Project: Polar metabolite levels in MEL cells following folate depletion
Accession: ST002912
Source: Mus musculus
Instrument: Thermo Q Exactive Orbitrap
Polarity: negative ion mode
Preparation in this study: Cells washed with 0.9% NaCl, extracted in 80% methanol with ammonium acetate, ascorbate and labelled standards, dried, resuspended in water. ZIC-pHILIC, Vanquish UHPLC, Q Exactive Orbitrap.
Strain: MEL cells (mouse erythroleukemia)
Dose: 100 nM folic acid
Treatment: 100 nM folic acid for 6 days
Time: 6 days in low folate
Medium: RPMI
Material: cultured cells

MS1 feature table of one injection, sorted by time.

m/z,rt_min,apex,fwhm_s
103.040,6.53,3.3e4,23
259.964,6.53,2.5e4,17
186.046,6.56,4.1e5,42
287.009,6.56,9.0e4,17
343.029,6.56,5.7e4,27
179.015,6.56,4.5e4,47
221.082,6.56,3.5e4,29
135.045,6.56,3.4e4,19
145.011,6.56,3.3e4,17
118.999,6.56,3.0e4,17
101.008,6.56,2.7e4,13
164.057,6.58,4.6e4,78
270.977,6.58,4.1e4,41
166.044,6.58,3.9e4,16
154.051,6.58,2.8e4,16
151.052,6.58,2.7e4,19
167.058,6.58,2.5e4,12
306.077,6.61,4.6e4,17
412.111,6.61,4.5e4,14
113.000,6.61,4.5e4,50
820.577,6.61,3.4e4,10
170.083,6.61,2.9e4,14
125.025,6.61,2.8e4,12
135.971,6.63,3.6e5,12
220.083,6.63,1.0e5,26
451.013,6.63,4.4e4,38
164.979,6.63,2.9e4,42
85.005,6.63,2.8e4,17
277.145,6.63,2.7e4,19
225.186,6.63,2.5e4,16
207.014,6.65,4.1e4,12
133.032,6.65,2.9e4,10
145.051,6.65,2.7e4,9
96.009,6.65,2.6e4,13
394.101,6.68,4.5e4,25
414.127,6.68,4.2e4,16
129.028,6.68,2.6e4,15
282.120,6.70,7.9e4,16
156.999,6.70,5.9e4,84
422.113,6.70,5.6e4,17
396.116,6.70,3.9e4,15
182.989,6.73,6.1e4,85
158.083,6.73,5.0e4,9
391.053,6.73,2.7e4,19
98.967,6.73,2.6e4,21
276.995,6.75,2.7e4,18
285.095,6.78,1.0e5,16
122.025,6.78,4.6e4,20
132.868,6.78,4.5e4,42
147.067,6.78,3.8e4,38
237.077,6.78,3.2e4,26
238.128,6.78,2.8e4,29
164.029,6.78,2.7e4,18
235.122,6.78,2.6e4,12
127.004,6.80,8.8e4,7
340.204,6.80,3.5e4,19
239.130,6.80,3.1e4,33
337.042,6.80,2.3e4,15
150.042,6.82,2.1e5,9
125.900,6.82,7.2e4,23
179.057,6.82,4.5e4,43
273.023,6.82,3.2e4,38
325.167,6.82,2.8e4,27
232.980,6.82,2.4e4,15
174.099,6.82,2.2e4,9
100.012,6.85,8.9e4,19
213.187,6.85,2.4e4,24
244.966,6.87,3.2e4,14
199.023,6.87,2.5e4,13
132.982,6.90,3.3e5,28
117.005,6.90,2.4e5,61
134.046,6.90,6.0e4,26
170.083,6.90,2.7e4,19
94.982,6.90,2.6e4,10
123.902,6.92,1.8e5,106
272.039,6.92,8.4e4,51
185.119,6.92,3.0e4,7
258.921,6.92,2.9e4,13
158.971,6.92,2.8e4,20
103.957,6.92,2.3e4,22
104.036,6.92,2.3e4,20
297.244,6.92,2.2e4,20
127.004,6.95,8.1e4,14
243.063,6.95,7.9e4,15
122.025,6.95,4.8e4,12
221.067,6.95,2.7e4,20
267.234,6.95,2.5e4,13
185.155,6.95,2.5e4,26
150.018,6.95,2.4e4,12
96.009,6.97,2.3e4,10
234.984,7.02,6.6e4,34
142.021,7.02,6.0e4,26
157.051,7.02,2.6e4,34
204.971,7.06,3.0e4,14
254.124,7.06,2.4e4,19
176.984,7.06,2.2e4,13
132.982,7.10,4.3e5,23
87.009,7.10,3.0e5,16
129.025,7.10,8.0e4,12
156.002,7.10,8.0e4,90
